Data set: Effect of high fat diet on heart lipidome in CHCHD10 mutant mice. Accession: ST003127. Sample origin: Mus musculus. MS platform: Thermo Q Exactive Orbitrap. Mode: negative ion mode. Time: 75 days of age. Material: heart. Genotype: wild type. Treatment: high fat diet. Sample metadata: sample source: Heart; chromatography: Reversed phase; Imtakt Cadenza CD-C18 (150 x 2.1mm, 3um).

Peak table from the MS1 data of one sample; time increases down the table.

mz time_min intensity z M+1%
800.5357 17.55 2.7e5 - -
773.6067 17.55 2.0e5 - -
773.4603 17.55 2.0e5 - -
908.5637 17.55 1.7e5 - -
842.5233 17.55 1.5e5 - -
946.5796 17.55 1.0e5 - -
904.5693 17.57 6.4e5 1 62
856.5112 17.57 1.9e5 - -
954.0101 17.57 1.7e5 - -
1507.0937 17.59 2.2e5 - -
801.5663 17.59 1.6e5 - -
780.5549 17.59 1.0e5 - -
857.5647 17.59 9.5e4 - -
782.4962 17.61 6.1e5 1 43
843.5863 17.61 1.7e5 - -
760.5273 17.61 1.7e5 - -
844.4891 17.63 3.3e5 - -
1537.0467 17.63 2.2e5 - -
1533.0996 17.63 1.5e5 - -
1486.0223 17.63 1.5e5 1 129
1530.0886 17.65 6.4e5 - -
830.4763 17.65 4.5e5 - -
1504.0706 17.65 3.7e5 1 82
934.4492 17.65 3.4e5 - -
473.2816 17.65 2.3e5 - -
882.4874 17.65 1.9e5 - -
881.5709 17.65 1.7e5 - -
1565.1081 17.65 7.0e4 - -
876.4724 17.67 4.5e5 - -
745.9731 17.67 4.5e5 - -
933.5991 17.67 4.0e5 1 63
1554.0820 17.67 3.5e5 1 81
787.5957 17.67 3.3e5 1 59
1510.0267 17.67 3.2e5 - -
747.4259 17.69 4.4e5 - -
215.0093 17.69 2.2e5 - -
327.2325 17.69 2.1e5 - -
736.5520 17.69 1.8e5 - -
232.3697 17.69 1.1e5 - -
265.1475 17.69 6.9e4 - -
1516.0065 17.70 5.4e5 1 108
293.1758 17.70 4.5e5 1 19
339.1995 17.70 3.5e5 - -
880.5692 17.70 2.9e5 - -
846.4372 17.70 2.8e5 - -
744.5000 17.70 2.2e5 - -
570.4663 17.70 2.0e5 - -
232.3645 17.70 9.0e4 - -
1584.0641 17.72 7.6e5 1 96
816.5087 17.72 6.3e5 - -
933.4465 17.72 5.6e5 - -
747.6066 17.72 4.1e5 - -
831.4832 17.72 3.6e5 - -
858.5239 17.72 3.5e5 1 68
891.4343 17.72 3.4e5 - -
748.0593 17.72 2.5e5 - -
634.8818 17.72 2.3e5 - -
1511.0299 17.72 2.1e5 - -
877.4748 17.72 2.0e5 - -
894.4422 17.72 2.0e5 - -
892.4416 17.74 5.4e5 - -
808.5114 17.74 5.2e5 - -
325.1841 17.74 4.9e5 - -
1233.7824 17.74 4.8e5 1 80
1536.0447 17.74 3.6e5 - -
1542.0268 17.74 3.5e5 1 99
1561.0670 17.74 3.1e5 - -
1564.0954 17.74 1.9e5 - -
1482.0534 17.74 1.8e5 - -
1249.7791 17.74 1.6e5 - -
864.5688 17.74 9.5e4 - -
311.1685 17.76 4.2e5 - -
773.0975 17.78 2.1e5 - -
959.6147 17.78 1.8e5 - -
297.1525 17.78 1.5e5 - -
804.5572 17.80 7.2e5 1 43
902.4856 17.80 2.6e5 - -
1235.7876 17.80 1.5e5 - -
952.5896 17.82 4.1e5 1 56
1541.1138 17.82 4.0e5 - -
1566.1229 17.82 2.9e5 1 88
870.5038 17.82 2.9e5 - -
857.4986 17.82 2.7e5 - -
236.1049 17.82 1.4e5 - -
211.8250 17.82 6.9e4 - -
842.5917 17.84 6.9e5 1 59
820.5503 17.84 2.9e5 - -
906.5828 17.84 2.6e5 - -
824.5452 17.84 2.6e5 - -
848.5823 17.86 6.3e5 1 49
752.5240 17.86 3.4e5 - -
823.5511 17.86 3.1e5 - -
726.5455 17.86 1.7e5 - -
1575.1190 17.88 3.2e5 - -
794.5703 17.90 4.2e5 1 53
1008.5504 17.90 3.9e5 1 72
844.5631 17.90 2.5e5 1 75
864.6120 17.91 5.5e5 1 62
820.5776 17.91 4.0e5 - -
875.5644 17.91 1.8e5 - -
695.9943 17.91 6.4e4 - -
219.5275 17.93 1.7e5 - -
233.1542 17.93 8.9e4 - -
219.9012 17.95 5.3e5 - -
880.2628 17.95 2.3e5 - -
1065.5247 17.95 2.1e5 - -
220.1522 17.95 9.5e4 - -
879.4798 17.97 5.1e5 - -
962.5545 17.97 4.8e5 - -
879.7097 17.97 4.4e5 - -
1574.1148 17.97 3.0e5 - -
219.7757 17.97 2.0e5 - -
235.9256 17.97 7.0e4 - -
1583.1183 17.99 7.5e5 - -
930.5609 17.99 3.6e5 1 61
825.5639 17.99 2.6e5 - -
1576.1213 17.99 1.9e5 - -
1207.7659 18.01 1.7e5 - -
832.5123 18.03 4.9e5 1 60
963.5578 18.03 2.8e5 - -
824.5817 18.03 2.6e5 - -
1165.9890 18.03 2.0e5 - -
1539.0605 18.03 1.6e5 - -
821.5807 18.03 1.4e5 - -
992.5726 18.03 1.4e5 - -
694.9945 18.05 2.2e5 - -
734.5108 18.05 2.1e5 - -
1019.6701 18.05 1.2e5 - -
1501.0949 18.07 3.2e5 1 71
473.2819 18.07 1.0e5 - -
777.5383 18.09 3.9e5 - -
1540.0681 18.09 3.0e5 - -
640.6246 18.09 1.6e5 - -
898.5909 18.09 1.2e5 - -
673.4808 18.11 2.4e5 1 40
1538.0542 18.11 2.2e5 - -
853.5345 18.11 1.4e5 - -
1565.0742 18.11 1.1e5 - -
841.5224 18.11 9.7e4 - -
835.5693 18.11 9.0e4 - -
1514.0533 18.12 5.4e5 1 102
1433.0713 18.12 2.7e5 1 74
650.9494 18.12 9.0e4 - -
294.1787 18.12 8.8e4 - -
858.4887 18.12 6.4e4 - -
807.4894 18.14 2.3e5 - -
339.1995 18.14 2.1e5 - -
1488.0409 18.14 2.0e5 1 93
850.5971 18.14 1.8e5 1 79
904.5681 18.14 1.7e5 - -
728.5236 18.14 1.3e5 - -
906.6225 18.16 3.2e5 1 52
785.5084 18.16 3.1e5 - -
1541.0727 18.16 2.2e5 - -
1470.0340 18.16 2.2e5 1 99
723.5700 18.16 1.9e5 - -
1466.9708 18.16 1.8e5 - -
672.4981 18.16 1.5e5 - -
914.5390 18.16 1.2e5 - -
690.0053 18.16 1.1e5 - -
1524.0950 18.18 3.0e5 - -
1496.0446 18.18 2.3e5 1 137
909.5980 18.18 2.2e5 - -
862.5972 18.20 6.4e5 1 42
934.6475 18.20 3.3e5 1 94
811.5287 18.20 2.9e5 - -
1572.1257 18.20 2.6e5 1 62
833.5696 18.20 1.8e5 - -
1481.0759 18.20 1.4e5 - -
1566.9637 18.20 1.2e5 - -
1296.8217 18.20 1.0e5 - -
303.2328 18.20 7.4e4 - -
866.5919 18.22 7.2e5 1 54
762.5361 18.22 4.3e5 - -
769.5346 18.22 2.8e5 1 70
1552.1112 18.22 1.6e5 - -
920.6020 18.22 1.2e5 - -
718.5391 18.24 7.7e5 1 55
749.4622 18.24 3.4e5 - -
934.5359 18.24 3.2e5 - -
749.6020 18.24 3.0e5 - -
1279.8260 18.24 2.7e5 1 100
1506.0884 18.24 2.6e5 1 105
888.5371 18.24 2.2e5 - -
749.4755 18.24 2.0e5 - -
842.5926 18.26 4.0e5 - -
1550.1128 18.26 3.5e5 - -
1237.7786 18.26 3.0e5 - -
928.5923 18.26 2.8e5 - -
1525.0969 18.26 2.6e5 1 71
856.5532 18.26 1.4e5 - -
1479.1263 18.28 5.7e5 1 71
843.5882 18.28 5.4e5 - -
591.5220 18.28 3.6e5 - -
201.3973 18.28 2.8e5 - -
792.5875 18.28 2.0e5 - -
1269.8044 18.28 1.9e5 - -
1221.7837 18.30 7.8e5 1 69
201.1465 18.30 6.5e5 - -
1335.1165 18.30 3.5e5 1 99
824.5804 18.30 3.5e5 - -
765.5675 18.30 2.5e5 - -
201.2718 18.30 1.0e5 - -
1532.1052 18.32 6.7e5 1 66
865.5732 18.32 4.0e5 - -
797.5511 18.32 3.9e5 - -
1278.0594 18.32 2.4e5 - -
528.5258 18.32 1.2e5 - -
776.5236 18.32 9.9e4 - -
207.2571 18.34 2.3e5 - -
1584.1334 18.35 4.2e5 - -
553.4949 18.35 4.1e5 - -
1253.8095 18.35 3.4e5 1 90
1385.1318 18.35 3.3e5 1 134
777.5544 18.35 2.9e5 - -
865.6168 18.35 2.2e5 - -
214.1522 18.35 9.4e4 - -
855.2471 18.37 6.0e5 - -
568.4940 18.37 5.6e5 - -
213.9014 18.37 4.8e5 - -
1305.0817 18.37 3.5e5 1 99
984.5489 18.37 3.0e5 - -
906.5608 18.37 2.9e5 - -
938.5525 18.39 2.0e5 - -
213.7761 18.39 2.0e5 - -
771.5717 18.41 2.3e5 - -
897.5973 18.43 5.1e5 - -
948.5941 18.45 4.5e5 1 62
914.5851 18.45 3.7e5 - -
205.4101 18.45 2.5e5 - -
820.5833 18.47 6.7e5 - -
1541.0748 18.47 5.6e5 - -
1521.1378 18.47 4.3e5 1 118
791.1067 18.49 6.2e5 3 167
1547.1506 18.49 5.9e5 1 103
935.4623 18.49 3.7e5 - -
327.2324 18.49 3.3e5 - -
977.6250 18.51 3.3e5 - -
827.6291 18.51 3.2e5 - -
814.5964 18.51 2.6e5 - -
1543.0920 18.53 5.4e5 - -
1558.0857 18.53 4.9e5 1 80
936.4692 18.53 3.9e5 - -
850.5607 18.53 3.5e5 - -
792.1127 18.53 3.1e5 - -
888.5696 18.53 1.3e5 - -
791.1470 18.55 5.7e5 1 46
1554.0807 18.55 4.3e5 - -
888.5136 18.55 2.9e5 - -
1516.0752 18.56 5.9e5 1 83
920.4973 18.56 4.5e5 1 59
977.4706 18.56 2.9e5 - -
311.1683 18.56 2.9e5 - -
1568.1011 18.58 4.2e5 1 67
874.5031 18.60 3.8e5 1 87
1567.0933 18.60 2.6e5 - -
772.5743 18.62 5.8e5 - -
1465.9704 18.62 4.7e5 - -
1565.9599 18.62 3.0e5 - -
1511.1246 18.62 2.9e5 - -
1590.1658 18.64 4.2e5 - -
1574.1350 18.64 4.1e5 1 99
202.5512 18.64 2.6e5 - -
960.5535 18.66 3.2e5 - -
832.2265 18.66 2.4e5 - -
1563.1469 18.66 2.3e5 1 86
1484.1019 18.66 1.8e5 - -
978.5266 18.66 1.6e5 - -
207.9012 18.68 4.4e5 - -
1591.1704 18.70 5.5e5 - -
914.5566 18.70 5.2e5 1 64
831.4895 18.70 4.1e5 - -
1035.5737 18.70 3.5e5 - -
737.5342 18.70 3.3e5 - -
826.5663 18.70 3.0e5 - -
207.7759 18.70 2.0e5 - -
741.5272 18.70 1.6e5 - -
1366.9753 18.70 1.4e5 - -
1454.8734 18.72 3.0e5 1 79
966.5676 18.72 1.8e5 - -
961.5506 18.72 1.8e5 - -
1165.9874 18.72 1.5e5 - -
219.0141 18.72 1.4e5 - -
687.5432 18.74 1.7e5 - -
762.5460 18.76 7.3e5 - -
920.6007 18.76 5.9e5 1 60
1540.0727 18.76 5.1e5 1 101
815.5663 18.76 3.8e5 - -
727.5493 18.76 2.3e5 - -
701.5321 18.76 1.9e5 - -
850.5893 18.76 1.1e5 - -
764.5509 18.76 7.3e4 - -
1502.1179 18.77 3.2e5 1 93
1560.1371 18.77 3.1e5 1 118
1498.0643 18.77 2.9e5 1 80
908.5909 18.77 1.6e5 - -
887.5614 18.77 1.3e5 - -
800.5585 18.79 3.0e5 - -
786.5449 18.79 3.0e5 - -
789.6099 18.79 2.5e5 - -
1277.8122 18.79 2.3e5 1 82
784.5125 18.79 2.0e5 - -
643.5259 18.79 1.3e5 - -
837.5840 18.79 8.6e4 - -
868.6059 18.81 5.2e5 1 57
592.5280 18.81 4.8e5 - -
842.5290 18.81 2.3e5 - -
872.5663 18.81 2.2e5 - -
885.5498 18.81 2.0e5 - -
841.5769 18.81 1.8e5 - -
411.3842 18.81 1.6e5 - -
565.5101 18.81 1.5e5 - -
249.9777 18.81 1.4e5 - -
1466.9722 18.81 1.4e5 - -
1467.0590 18.81 1.1e5 - -
235.9257 18.81 8.8e4 - -
236.1051 18.81 7.6e4 - -
231.9312 18.83 2.2e5 - -
1542.0870 18.85 6.4e5 1 98
1183.7201 18.85 5.9e5 1 70
914.4729 18.85 1.8e5 - -
850.5006 18.87 6.7e5 1 49
1526.1134 18.87 5.7e5 1 84
864.5154 18.87 4.1e5 - -
971.5185 18.87 2.9e5 - -
897.4986 18.87 2.9e5 - -
283.2640 18.87 8.3e4 - -
473.2826 18.87 7.0e4 - -
953.6219 18.89 2.9e5 - -
215.4679 18.89 1.1e5 - -
897.5955 18.91 5.3e5 - -
912.4670 18.91 4.0e5 - -
216.2168 18.91 3.0e5 - -
953.4746 18.91 2.8e5 - -
1504.0707 18.91 1.7e5 1 148
220.1546 18.91 9.7e4 - -
896.4976 18.93 4.5e5 - -
830.5450 18.93 3.7e5 - -
872.5767 18.93 2.6e5 - -
911.4660 18.93 2.4e5 - -
216.2113 18.93 1.7e5 - -
215.4636 18.93 7.9e4 - -
303.2324 18.95 3.2e5 - -
1512.0920 18.95 2.6e5 - -
1588.1435 18.95 2.2e5 - -
870.5761 18.97 4.6e5 - -
1267.8255 18.97 2.0e5 - -
834.6014 18.98 7.1e5 1 53
768.0895 18.98 2.8e5 - -
915.5982 18.98 1.7e5 - -
214.1546 18.98 6.0e4 - -
860.5442 19.02 4.9e5 1 50
796.5876 19.02 4.8e5 1 76
1540.1338 19.02 3.1e5 1 92
824.5826 19.02 2.3e5 - -
885.5493 19.02 1.9e5 - -
726.5406 19.02 1.8e5 - -
914.4734 19.02 1.5e5 - -
796.5809 19.04 5.2e5 1 71
873.5996 19.06 5.7e5 1 48
848.5826 19.06 2.3e5 - -
906.5842 19.06 1.7e5 - -
925.5979 19.08 6.1e5 1 44
846.5734 19.08 3.9e5 - -
858.5266 19.08 3.7e5 - -
821.6394 19.08 3.2e5 1 42
723.5162 19.08 2.2e5 - -
760.5308 19.08 1.7e5 - -
902.5120 19.08 1.6e5 - -
1133.7040 19.08 1.4e5 - -
898.5793 19.10 2.2e5 - -
922.5811 19.10 2.0e5 - -
1466.9724 19.10 1.5e5 - -
729.5869 19.10 1.3e5 - -
1585.9357 19.10 1.2e5 - -
1555.1486 19.12 5.5e5 1 41
873.6703 19.12 3.3e5 - -
771.5725 19.12 3.2e5 - -
864.5756 19.12 1.4e5 - -
233.1544 19.12 1.0e5 - -
894.6219 19.14 5.4e5 1 67
1529.1327 19.14 2.9e5 - -
592.5287 19.14 2.1e5 - -
827.5123 19.14 1.5e5 - -
1366.9808 19.16 2.7e5 - -
826.4985 19.16 2.4e5 - -
249.9778 19.16 2.2e5 - -
1508.0661 19.16 1.6e5 - -
1586.1515 19.18 6.5e5 1 91
1494.0885 19.18 5.7e5 1 87
1280.0520 19.18 4.9e5 1 98
1165.9901 19.18 2.1e5 - -
1540.0742 19.20 3.0e5 1 108
1556.1043 19.20 2.8e5 - -
1580.1143 19.20 2.4e5 1 116
1559.9253 19.20 2.4e5 - -
1259.7537 19.20 1.9e5 1 45
297.2432 19.20 6.2e4 - -
1566.0889 19.21 5.4e5 1 108
773.9721 19.21 5.2e5 1 51
